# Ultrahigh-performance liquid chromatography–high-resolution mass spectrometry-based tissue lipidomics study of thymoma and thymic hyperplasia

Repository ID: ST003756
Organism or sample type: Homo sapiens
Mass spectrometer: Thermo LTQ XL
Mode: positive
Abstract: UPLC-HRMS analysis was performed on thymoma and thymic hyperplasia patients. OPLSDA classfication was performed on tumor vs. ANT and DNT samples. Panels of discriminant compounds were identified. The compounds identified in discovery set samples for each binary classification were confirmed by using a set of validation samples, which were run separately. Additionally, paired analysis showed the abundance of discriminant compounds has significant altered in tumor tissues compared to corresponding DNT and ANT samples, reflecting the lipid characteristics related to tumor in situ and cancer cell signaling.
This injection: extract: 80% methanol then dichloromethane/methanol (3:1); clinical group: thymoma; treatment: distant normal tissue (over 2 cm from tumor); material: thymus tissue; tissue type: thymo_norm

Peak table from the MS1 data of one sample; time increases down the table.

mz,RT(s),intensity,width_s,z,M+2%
569.525,478,7.0e3,6,-,-
142.143,478,6.3e3,12,-,-
794.828,478,4.1e3,16,-,-
203.052,478,3.9e3,39,-,-
111.091,479,1.6e4,68,-,-
116.106,479,1.0e4,58,-,-
198.708,479,5.9e3,6,-,-
638.213,479,5.8e3,10,1,-
668.596,479,4.5e3,15,1,-
117.138,480,6.7e4,22,-,-
568.587,480,2.9e4,15,1,-
568.550,480,2.9e4,10,1,8
800.613,480,1.9e4,13,1,-
568.491,480,4.4e3,11,-,-
612.569,480,3.5e3,9,-,-
614.175,481,8.0e3,12,1,-
100.111,482,2.2e4,72,-,-
196.827,482,8.3e3,7,-,-
198.710,482,5.4e3,15,-,-
750.539,482,4.6e3,17,-,-
719.575,484,5.1e3,23,-,-
634.538,484,3.6e3,14,-,-
836.613,485,3.6e3,16,1,-
756.552,486,8.0e4,10,1,-
502.290,487,1.1e4,11,1,-
782.567,488,2.6e4,15,1,-
742.571,488,1.9e4,12,1,-
584.522,488,3.9e3,14,-,-
718.571,489,1.1e4,26,-,-
660.553,489,7.3e3,18,1,-
325.219,489,3.9e3,18,-,-
166.086,490,6.0e3,14,-,-
530.345,493,1.5e4,68,-,-
522.595,493,1.1e4,55,1,-
810.521,493,7.4e3,28,-,-
324.216,494,2.7e4,61,-,-
113.070,495,8.3e3,33,-,-
600.517,495,5.2e3,15,1,-
724.524,496,1.3e4,18,1,17
122.096,496,1.2e4,54,-,-
522.522,497,7.0e3,13,1,-
171.185,497,4.2e3,7,-,-
833.597,497,3.8e3,19,-,-
758.218,498,4.2e3,75,-,-
196.154,501,4.7e3,47,-,-
810.599,502,7.2e4,14,1,11
820.617,502,6.0e3,25,1,-
798.597,504,6.0e3,17,-,-
112.075,504,4.9e3,32,-,-
750.540,505,5.0e3,18,-,-
268.299,505,4.1e3,14,-,-
552.303,506,6.7e3,10,-,-
709.571,506,4.1e3,17,-,-
792.601,506,3.6e3,18,-,-
751.523,506,3.5e3,15,-,-
765.575,507,2.3e4,15,-,-
196.820,507,1.1e4,9,-,-
708.471,507,1.0e4,13,1,-
708.448,507,7.9e3,10,1,-
766.567,507,7.3e3,16,-,-
768.551,507,6.5e3,14,1,-
198.712,507,5.9e3,17,-,-
551.310,507,5.7e3,9,-,-
551.286,507,4.2e3,16,-,-
681.444,507,3.9e3,10,-,-
685.433,508,3.8e4,13,1,10
708.544,508,1.7e4,18,1,24
607.376,508,7.0e3,17,-,-
495.231,508,6.4e3,18,1,-
709.467,508,4.1e3,19,-,-
707.490,508,3.9e3,15,-,-
721.503,509,9.8e3,15,-,-
750.518,509,6.0e3,13,-,-
744.558,509,5.7e3,14,-,-
722.496,509,5.6e3,16,1,109
294.982,509,4.5e3,15,-,-
170.122,509,3.9e3,14,-,-
744.624,509,3.8e3,14,-,-
326.268,509,3.8e3,52,-,-
764.571,510,4.6e4,16,-,-
582.507,510,3.4e4,11,1,-
152.331,510,3.4e4,8,-,-
152.443,510,3.0e4,8,-,-
731.488,510,3.0e4,16,1,12
807.613,510,1.8e4,15,1,-
734.524,510,1.6e4,16,1,-
709.539,510,1.4e4,14,1,-
709.484,510,1.1e4,14,-,-
681.504,510,1.0e4,9,-,-
754.534,510,9.5e3,16,1,-
779.583,510,9.2e3,11,1,-
608.372,510,6.7e3,16,-,-
766.579,510,6.5e3,8,-,-
177.130,510,6.2e3,17,-,-
198.718,510,5.4e3,8,-,-
495.216,510,5.1e3,13,-,-
552.311,510,5.1e3,7,-,-
709.557,510,4.8e3,17,-,-
965.993,510,4.3e3,16,-,-
765.560,510,4.2e3,14,-,-
152.553,510,4.0e3,10,-,-
314.268,510,3.6e3,52,-,-
551.300,511,1.3e4,5,-,-
701.407,511,1.2e4,12,1,-
722.523,511,8.8e3,9,-,-
750.555,511,8.3e3,15,1,-
273.493,511,7.3e3,33,-,-
694.494,511,5.9e3,14,-,-
794.842,511,5.0e3,19,-,-
429.334,511,4.6e3,13,-,-
618.237,511,4.1e3,16,-,-
659.542,512,1.7e4,14,-,-
478.291,512,1.7e4,14,1,-
680.440,512,6.6e3,13,-,-
139.050,512,5.0e3,7,-,-
552.296,512,5.0e3,15,-,-
429.330,512,4.6e3,9,-,-
708.606,512,4.3e3,17,-,-
777.565,512,4.2e3,19,-,-
196.820,513,1.2e4,8,-,-
708.570,513,1.1e4,12,-,-
708.464,513,1.0e4,17,-,-
709.458,513,5.5e3,11,-,-
906.603,513,4.5e3,9,-,-
495.238,513,4.0e3,9,-,-
739.550,513,3.7e3,17,-,-
607.364,514,7.1e3,11,-,-
495.223,514,6.7e3,15,-,-
744.569,514,6.7e3,10,1,-
663.429,514,4.5e3,8,-,-
114.054,514,3.7e3,24,-,-
658.539,515,4.8e4,12,-,-
758.567,515,3.0e4,18,1,-
610.538,515,1.5e4,10,1,-
687.573,515,1.0e4,10,-,-
660.545,516,4.2e3,13,-,-
608.382,516,4.2e3,15,-,-
632.605,516,4.0e3,16,-,-
719.604,517,5.7e3,14,-,-
686.570,518,1.9e4,10,-,-
531.348,518,3.5e3,19,-,-
712.585,519,1.7e4,10,1,-
684.554,520,2.8e4,11,1,-
838.555,520,4.4e3,24,-,-
436.341,521,4.6e4,15,-,-
221.060,521,1.1e4,93,-,-
145.169,522,7.4e4,32,-,-
636.554,522,3.3e4,13,1,9
324.216,522,1.8e4,14,-,-
726.542,522,1.5e4,16,1,-
608.523,523,5.5e4,22,1,-
752.555,525,1.4e4,13,1,15
198.705,526,6.0e3,29,-,-
700.526,527,1.6e4,27,1,-
520.506,527,1.1e4,11,-,-
734.497,528,8.8e3,19,-,-
641.625,528,3.6e3,13,-,-
756.549,529,5.7e4,12,1,-
584.579,529,2.1e4,11,1,-
734.665,529,1.1e4,12,1,-
560.498,529,8.2e3,11,1,-
745.556,529,6.4e3,7,2,-
151.061,529,6.4e3,9,-,-
735.465,529,4.3e3,11,-,-
734.808,529,4.2e3,9,-,-
734.823,529,4.1e3,8,-,-
731.583,530,1.1e4,8,1,-
850.535,530,8.3e3,11,1,-
798.597,530,7.9e3,17,1,-
918.521,530,6.4e3,10,1,-
802.569,530,4.5e3,13,-,-
754.589,530,4.4e3,17,-,-
196.825,531,1.1e4,11,-,-
183.644,531,1.1e4,16,-,-
640.621,531,9.3e3,11,-,-
183.895,531,5.3e3,15,-,-
521.510,531,4.2e3,15,-,-
735.506,532,1.1e4,11,-,-
735.440,532,6.3e3,12,-,-
734.861,532,6.3e3,7,-,-
772.521,532,5.3e3,15,-,-
734.793,532,4.8e3,7,-,-
734.315,532,4.0e3,5,2,-
734.592,533,5.0e4,17,-,-
814.555,533,2.5e4,23,1,-
734.526,533,2.1e4,9,1,-
734.461,533,7.3e3,16,-,-
759.068,533,6.4e3,9,-,-
794.829,533,5.3e3,15,-,-
735.540,534,2.3e4,11,1,-
735.608,534,2.1e4,9,1,-
734.643,534,1.4e4,17,1,-
753.584,534,9.0e3,12,-,-
734.422,534,7.4e3,7,1,-
732.579,534,6.2e3,14,-,-
801.565,534,5.9e3,14,-,-
180.101,534,5.0e3,6,-,-
429.319,534,5.0e3,5,-,-
734.389,534,4.9e3,14,3,-
736.599,534,4.9e3,16,-,-
